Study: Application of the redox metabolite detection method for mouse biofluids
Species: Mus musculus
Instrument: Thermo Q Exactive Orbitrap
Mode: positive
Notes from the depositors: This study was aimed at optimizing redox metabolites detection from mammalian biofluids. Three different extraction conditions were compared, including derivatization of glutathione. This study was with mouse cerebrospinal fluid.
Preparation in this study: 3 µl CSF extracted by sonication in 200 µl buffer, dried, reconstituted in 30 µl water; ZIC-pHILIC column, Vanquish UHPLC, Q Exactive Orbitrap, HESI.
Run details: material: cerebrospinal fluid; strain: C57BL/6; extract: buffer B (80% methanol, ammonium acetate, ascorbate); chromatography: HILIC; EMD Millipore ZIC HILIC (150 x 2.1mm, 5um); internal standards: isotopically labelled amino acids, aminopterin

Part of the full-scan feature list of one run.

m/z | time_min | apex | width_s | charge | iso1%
99.055 | 13.07 | 2.6e4 | 18 | - | -
186.185 | 13.07 | 2.5e4 | 18 | - | -
237.169 | 13.07 | 2.1e4 | 9 | - | -
130.933 | 13.11 | 3.6e4 | 42 | - | -
113.060 | 13.11 | 3.4e4 | 77 | - | -
218.895 | 13.11 | 2.8e4 | 28 | - | -
449.366 | 13.11 | 2.5e4 | 13 | - | -
257.967 | 13.11 | 2.4e4 | 15 | - | -
167.081 | 13.11 | 2.4e4 | 20 | - | -
178.123 | 13.15 | 3.6e4 | 290 | - | -
140.118 | 13.15 | 3.2e4 | 94 | - | -
253.179 | 13.15 | 2.8e4 | 39 | - | -
251.046 | 13.15 | 2.6e4 | 13 | - | -
166.046 | 13.15 | 2.5e4 | 11 | - | -
170.117 | 13.15 | 2.4e4 | 9 | - | -
292.908 | 13.15 | 2.4e4 | 9 | - | -
164.920 | 13.15 | 1.7e4 | 13 | - | -
206.067 | 13.18 | 2.7e4 | 44 | - | -
233.967 | 13.18 | 2.4e4 | 31 | - | -
274.994 | 13.18 | 2.3e4 | 11 | - | -
155.982 | 13.18 | 2.1e4 | 18 | - | -
169.086 | 13.18 | 2.0e4 | 11 | - | -
111.055 | 13.18 | 1.9e4 | 31 | - | -
165.088 | 13.18 | 1.7e4 | 13 | - | -
180.044 | 13.18 | 1.7e4 | 18 | - | -
304.175 | 13.22 | 3.3e4 | 64 | - | -
369.249 | 13.22 | 2.9e4 | 15 | - | -
314.146 | 13.22 | 2.3e4 | 9 | - | -
113.071 | 13.22 | 2.2e4 | 9 | - | -
148.060 | 13.22 | 2.1e4 | 18 | - | -
422.337 | 13.22 | 1.9e4 | 9 | - | -
127.123 | 13.22 | 1.9e4 | 9 | - | -
74.079 | 13.22 | 1.8e4 | 9 | - | -
154.086 | 13.26 | 2.9e4 | 15 | - | -
234.148 | 13.26 | 2.8e4 | 11 | - | -
212.164 | 13.26 | 2.4e4 | 15 | - | -
185.117 | 13.26 | 2.4e4 | 15 | - | -
380.336 | 13.26 | 2.3e4 | 18 | - | -
268.190 | 13.26 | 2.1e4 | 13 | - | -
218.949 | 13.26 | 1.9e4 | 13 | - | -
